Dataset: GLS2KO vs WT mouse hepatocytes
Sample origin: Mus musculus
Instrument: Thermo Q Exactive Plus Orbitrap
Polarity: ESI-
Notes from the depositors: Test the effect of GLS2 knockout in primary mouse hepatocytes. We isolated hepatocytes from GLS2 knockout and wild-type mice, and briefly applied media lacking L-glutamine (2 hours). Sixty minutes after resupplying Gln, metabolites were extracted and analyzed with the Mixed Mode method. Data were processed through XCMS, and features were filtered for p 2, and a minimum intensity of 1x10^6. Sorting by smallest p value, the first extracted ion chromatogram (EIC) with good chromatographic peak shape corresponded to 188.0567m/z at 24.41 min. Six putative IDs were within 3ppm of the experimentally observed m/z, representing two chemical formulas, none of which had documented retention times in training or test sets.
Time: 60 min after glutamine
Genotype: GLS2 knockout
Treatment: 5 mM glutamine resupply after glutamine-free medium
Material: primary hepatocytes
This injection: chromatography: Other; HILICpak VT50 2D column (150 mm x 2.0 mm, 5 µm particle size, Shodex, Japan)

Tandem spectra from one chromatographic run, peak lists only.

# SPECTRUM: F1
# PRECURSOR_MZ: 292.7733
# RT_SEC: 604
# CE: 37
M/Z, intensity
126.9052, 999
292.7732, 290
52.3360, 26
81.4092, 26
56.2998, 24
266.8144, 24
215.4195, 23
157.7275, 21
279.6403, 21
//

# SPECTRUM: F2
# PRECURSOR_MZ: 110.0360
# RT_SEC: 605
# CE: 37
M/Z, intensity
71.4151, 999
58.0296, 428
82.7465, 223
73.5059, 211
78.2048, 206
61.6732, 195
//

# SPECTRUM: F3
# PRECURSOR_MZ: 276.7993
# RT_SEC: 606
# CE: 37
M/Z, intensity
126.9050, 999
276.7993, 828
//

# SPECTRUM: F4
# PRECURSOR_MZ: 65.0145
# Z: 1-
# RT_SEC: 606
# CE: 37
M/Z, intensity
65.0144, 999
64.0065, 54
//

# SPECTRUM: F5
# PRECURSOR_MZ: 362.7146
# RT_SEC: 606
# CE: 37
M/Z, intensity
362.7153, 999
126.9050, 953
72.4861, 38
154.2941, 38
175.6910, 37
98.2797, 35
95.8467, 35
178.4809, 34
87.9637, 33
//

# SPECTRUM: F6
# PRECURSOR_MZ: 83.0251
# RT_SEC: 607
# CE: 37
M/Z, intensity
83.0251, 999
64.3317, 18
72.7656, 17
79.1813, 16
61.5722, 15
55.8962, 15
//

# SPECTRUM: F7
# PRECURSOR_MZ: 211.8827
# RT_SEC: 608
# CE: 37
M/Z, intensity
126.9052, 999
71.2239, 94
211.8835, 56
97.3829, 33
57.5796, 26
186.7288, 25
72.3489, 23
123.1745, 23
//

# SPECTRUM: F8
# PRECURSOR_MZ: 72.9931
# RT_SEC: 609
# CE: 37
M/Z, intensity
72.9929, 999
54.2334, 268
//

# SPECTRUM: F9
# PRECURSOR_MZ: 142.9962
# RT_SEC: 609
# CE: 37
M/Z, intensity
75.0088, 999
116.0252, 299
135.1236, 73
//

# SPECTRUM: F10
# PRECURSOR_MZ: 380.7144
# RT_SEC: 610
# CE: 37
M/Z, intensity
126.9050, 999
380.7146, 122
//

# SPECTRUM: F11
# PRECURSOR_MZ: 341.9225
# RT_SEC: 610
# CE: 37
M/Z, intensity
126.9050, 999
72.4917, 32
174.4773, 29
102.3071, 28
145.0618, 27
98.6568, 25
120.2795, 24
67.5830, 24
66.6213, 24
//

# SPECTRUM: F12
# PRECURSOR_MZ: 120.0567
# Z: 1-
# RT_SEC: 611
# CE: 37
M/Z, intensity
120.0567, 999
99.8501, 44
105.0334, 43
//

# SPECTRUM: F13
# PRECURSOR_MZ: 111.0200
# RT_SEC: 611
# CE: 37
M/Z, intensity
111.0204, 999
72.6455, 981
64.0190, 744
88.7726, 542
65.8421, 440
80.4109, 436
53.7899, 427
54.9256, 414
//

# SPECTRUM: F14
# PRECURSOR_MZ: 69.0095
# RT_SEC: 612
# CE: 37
M/Z, intensity
69.0095, 999
//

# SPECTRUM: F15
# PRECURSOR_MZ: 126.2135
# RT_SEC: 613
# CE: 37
M/Z, intensity
126.2120, 999
72.3444, 447
64.3591, 288
80.5112, 280
94.2114, 265
107.8304, 261
71.3662, 226
55.0296, 225
//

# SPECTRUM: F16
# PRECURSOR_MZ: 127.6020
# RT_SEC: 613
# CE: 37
M/Z, intensity
126.9052, 999
128.0356, 125
127.0514, 26
//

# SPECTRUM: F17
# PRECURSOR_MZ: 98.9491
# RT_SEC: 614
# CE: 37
M/Z, intensity
98.9491, 999
82.9542, 49
//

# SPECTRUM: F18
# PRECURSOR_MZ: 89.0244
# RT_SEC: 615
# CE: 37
M/Z, intensity
89.0244, 999
72.5563, 144
75.8667, 75
58.5934, 65
//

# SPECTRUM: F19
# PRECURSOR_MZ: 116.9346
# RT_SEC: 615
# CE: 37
M/Z, intensity
116.9348, 999
73.0296, 664
90.0097, 219
//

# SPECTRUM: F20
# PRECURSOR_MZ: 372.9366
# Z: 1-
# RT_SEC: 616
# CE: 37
M/Z, intensity
126.9051, 999
72.5027, 39
103.0727, 32
294.5558, 31
115.1976, 31
70.8210, 30
238.6611, 29
62.3530, 27
110.8466, 25
//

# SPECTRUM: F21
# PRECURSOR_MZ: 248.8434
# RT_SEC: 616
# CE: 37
M/Z, intensity
98.9492, 999
248.8435, 208
126.9051, 98
112.9858, 55
//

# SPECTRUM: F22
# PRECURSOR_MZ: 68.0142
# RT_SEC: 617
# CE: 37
M/Z, intensity
68.0142, 999
50.0033, 760
//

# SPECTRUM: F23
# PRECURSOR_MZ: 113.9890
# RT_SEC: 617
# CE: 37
M/Z, intensity
99.9569, 999
92.0939, 975
50.4094, 919
//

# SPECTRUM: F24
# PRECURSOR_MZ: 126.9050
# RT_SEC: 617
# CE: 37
M/Z, intensity
126.9051, 999
//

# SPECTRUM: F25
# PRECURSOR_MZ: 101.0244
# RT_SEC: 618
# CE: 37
M/Z, intensity
84.9512, 999
//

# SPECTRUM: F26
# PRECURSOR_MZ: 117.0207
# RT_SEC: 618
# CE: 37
M/Z, intensity
117.0208, 999
73.0295, 725
90.0098, 335
70.9483, 47
//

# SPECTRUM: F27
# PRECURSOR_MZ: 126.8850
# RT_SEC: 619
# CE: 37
M/Z, intensity
126.9051, 999
//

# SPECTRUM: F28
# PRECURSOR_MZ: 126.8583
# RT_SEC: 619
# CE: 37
M/Z, intensity
126.9052, 999
127.0494, 7
//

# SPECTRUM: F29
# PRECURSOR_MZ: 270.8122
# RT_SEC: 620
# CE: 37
M/Z, intensity
126.9051, 999
108.5014, 22
72.2356, 21
138.9680, 18
93.1859, 15
110.5747, 14
190.1308, 14
91.5673, 14
62.7834, 14
//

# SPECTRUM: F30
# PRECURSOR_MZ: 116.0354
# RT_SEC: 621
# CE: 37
M/Z, intensity
89.0146, 999
66.0881, 59
65.0145, 58
//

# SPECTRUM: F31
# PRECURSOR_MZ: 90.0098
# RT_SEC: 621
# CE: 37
M/Z, intensity
90.0097, 999
72.3547, 228
68.7385, 165
54.9430, 124
57.9956, 120
//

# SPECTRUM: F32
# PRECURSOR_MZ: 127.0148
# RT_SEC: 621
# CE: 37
M/Z, intensity
126.9051, 999
//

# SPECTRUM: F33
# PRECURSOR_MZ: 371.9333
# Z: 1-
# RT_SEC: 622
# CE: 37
M/Z, intensity
126.9052, 999
//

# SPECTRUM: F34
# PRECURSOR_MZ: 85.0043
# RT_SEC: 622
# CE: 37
M/Z, intensity
85.0044, 999
57.9933, 81
//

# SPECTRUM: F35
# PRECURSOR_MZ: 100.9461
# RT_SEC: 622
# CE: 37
M/Z, intensity
100.9461, 999
84.9512, 47
57.0343, 9
//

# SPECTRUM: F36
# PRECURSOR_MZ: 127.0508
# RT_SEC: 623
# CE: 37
M/Z, intensity
126.9051, 999
//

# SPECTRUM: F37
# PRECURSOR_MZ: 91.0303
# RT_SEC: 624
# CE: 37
M/Z, intensity
91.0303, 999
72.3575, 114
72.3538, 88
79.3899, 82
//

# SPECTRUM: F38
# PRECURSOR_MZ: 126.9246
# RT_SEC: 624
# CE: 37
M/Z, intensity
126.9051, 999
//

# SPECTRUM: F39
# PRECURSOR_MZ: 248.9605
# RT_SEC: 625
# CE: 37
M/Z, intensity
98.9491, 999
126.9052, 99
112.9859, 40
//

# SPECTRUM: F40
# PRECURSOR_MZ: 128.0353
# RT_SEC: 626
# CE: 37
M/Z, intensity
128.0354, 999
71.8523, 134
71.8559, 60
125.5203, 60
108.6305, 58
98.5095, 56
69.5314, 55
//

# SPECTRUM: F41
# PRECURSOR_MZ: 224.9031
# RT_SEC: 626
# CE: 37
M/Z, intensity
126.9051, 999
224.9025, 26
71.9500, 22
100.9463, 18
//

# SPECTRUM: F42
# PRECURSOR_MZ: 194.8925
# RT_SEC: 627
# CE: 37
M/Z, intensity
126.9050, 999
194.8920, 54
//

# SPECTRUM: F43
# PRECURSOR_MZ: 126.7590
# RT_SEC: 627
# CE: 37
M/Z, intensity
126.9050, 999
127.0514, 5
//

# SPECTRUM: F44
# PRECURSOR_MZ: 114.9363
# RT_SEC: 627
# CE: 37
M/Z, intensity
114.9363, 999
70.1050, 20
97.6056, 19
58.8695, 18
96.8304, 18
101.1437, 17
59.7219, 17
74.6379, 16
//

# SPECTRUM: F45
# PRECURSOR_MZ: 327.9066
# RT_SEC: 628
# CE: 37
M/Z, intensity
126.9052, 999
//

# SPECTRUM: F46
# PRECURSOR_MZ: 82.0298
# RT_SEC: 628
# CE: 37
M/Z, intensity
82.0298, 999
72.1060, 479
79.1714, 259
//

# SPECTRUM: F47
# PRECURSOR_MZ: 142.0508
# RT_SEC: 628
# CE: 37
M/Z, intensity
59.9313, 999
74.8941, 875
//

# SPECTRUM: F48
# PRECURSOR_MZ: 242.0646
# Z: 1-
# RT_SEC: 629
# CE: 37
M/Z, intensity
102.0560, 999
170.0441, 320
174.0774, 312
130.0871, 64
//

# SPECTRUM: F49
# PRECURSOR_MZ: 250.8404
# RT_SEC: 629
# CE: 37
M/Z, intensity
100.9461, 999
250.8406, 172
126.9049, 126
71.9452, 25
//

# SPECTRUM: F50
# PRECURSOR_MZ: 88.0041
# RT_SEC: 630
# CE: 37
M/Z, intensity
52.2057, 999
71.9257, 987
//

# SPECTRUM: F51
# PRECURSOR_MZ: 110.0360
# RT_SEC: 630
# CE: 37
M/Z, intensity
58.0297, 999
72.3562, 711
72.3596, 560
110.0362, 518
82.9986, 445
//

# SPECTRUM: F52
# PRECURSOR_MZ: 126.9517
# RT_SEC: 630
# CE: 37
M/Z, intensity
126.9051, 999
127.0513, 7
//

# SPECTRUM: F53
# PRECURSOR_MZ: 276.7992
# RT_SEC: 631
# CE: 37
M/Z, intensity
126.9050, 999
276.7993, 782
//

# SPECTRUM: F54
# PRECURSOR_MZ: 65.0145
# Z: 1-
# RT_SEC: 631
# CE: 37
M/Z, intensity
65.0145, 999
64.0067, 54
//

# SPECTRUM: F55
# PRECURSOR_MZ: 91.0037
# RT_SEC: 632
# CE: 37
M/Z, intensity
72.7643, 999
//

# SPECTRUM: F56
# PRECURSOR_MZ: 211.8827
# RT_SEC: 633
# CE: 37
M/Z, intensity
126.9051, 999
211.8826, 41
61.9882, 28
182.1504, 22
//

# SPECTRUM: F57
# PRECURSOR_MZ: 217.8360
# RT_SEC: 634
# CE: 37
M/Z, intensity
217.8361, 999
126.9052, 534
72.0929, 182
171.0626, 46
//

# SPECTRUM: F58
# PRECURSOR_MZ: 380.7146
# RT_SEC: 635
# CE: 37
M/Z, intensity
126.9049, 999
380.7148, 104
//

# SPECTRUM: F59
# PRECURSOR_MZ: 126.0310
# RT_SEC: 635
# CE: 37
M/Z, intensity
126.0309, 999
122.7200, 509
72.7773, 502
122.1501, 461
//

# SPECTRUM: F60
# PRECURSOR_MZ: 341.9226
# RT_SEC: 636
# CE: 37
M/Z, intensity
126.9051, 999
72.4935, 30
96.8328, 20
60.0284, 18
185.4377, 18
124.4527, 17
54.8873, 17
50.7005, 17
145.0627, 17
53.0977, 16
62.2360, 15
//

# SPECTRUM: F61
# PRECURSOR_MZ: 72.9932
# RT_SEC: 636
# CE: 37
M/Z, intensity
72.9931, 999
72.6935, 294
72.6898, 231
//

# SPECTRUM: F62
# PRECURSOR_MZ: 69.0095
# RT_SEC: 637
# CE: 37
M/Z, intensity
69.0094, 999
63.8465, 31
//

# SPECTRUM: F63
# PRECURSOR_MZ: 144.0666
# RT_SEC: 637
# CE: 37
M/Z, intensity
58.0296, 999
102.0561, 786
144.0671, 262
117.0206, 243
//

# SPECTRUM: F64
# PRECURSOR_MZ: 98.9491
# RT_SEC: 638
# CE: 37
M/Z, intensity
98.9490, 999
82.9542, 47
//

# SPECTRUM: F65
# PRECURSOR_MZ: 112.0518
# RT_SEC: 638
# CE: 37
M/Z, intensity
112.0516, 999
104.3461, 111
64.4957, 108
72.0718, 100
78.4446, 91
//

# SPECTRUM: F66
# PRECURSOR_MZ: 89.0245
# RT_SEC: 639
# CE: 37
M/Z, intensity
89.0243, 999
72.7351, 99
56.9445, 97
80.7037, 85
//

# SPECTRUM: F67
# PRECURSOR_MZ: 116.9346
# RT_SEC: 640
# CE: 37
M/Z, intensity
116.9349, 999
73.0295, 577
90.0096, 303
64.9280, 41
67.8860, 39
//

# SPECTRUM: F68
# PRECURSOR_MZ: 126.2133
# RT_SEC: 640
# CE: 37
M/Z, intensity
126.2115, 999
91.0948, 378
//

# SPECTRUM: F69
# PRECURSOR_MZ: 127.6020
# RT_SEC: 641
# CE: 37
M/Z, intensity
72.5533, 999
96.8365, 684
94.4712, 639
68.8501, 576
59.6321, 563
71.4245, 560
99.6921, 543
88.5940, 538
//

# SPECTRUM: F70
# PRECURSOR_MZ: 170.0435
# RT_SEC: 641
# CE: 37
M/Z, intensity
102.0562, 999
121.7690, 47
72.2517, 45
72.9537, 43
86.5344, 43
155.6169, 42
//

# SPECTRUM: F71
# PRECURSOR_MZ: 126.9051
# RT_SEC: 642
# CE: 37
M/Z, intensity
126.9052, 999
//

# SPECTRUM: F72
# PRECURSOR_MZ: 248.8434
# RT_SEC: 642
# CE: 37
M/Z, intensity
98.9491, 999
248.8434, 197
126.9052, 106
112.9857, 38
//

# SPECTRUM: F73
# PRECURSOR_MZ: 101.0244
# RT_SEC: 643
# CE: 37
M/Z, intensity
84.9513, 999
//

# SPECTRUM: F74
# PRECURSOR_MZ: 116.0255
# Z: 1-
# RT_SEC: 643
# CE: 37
M/Z, intensity
116.0256, 999
89.0147, 890
73.5587, 49
84.4742, 49
//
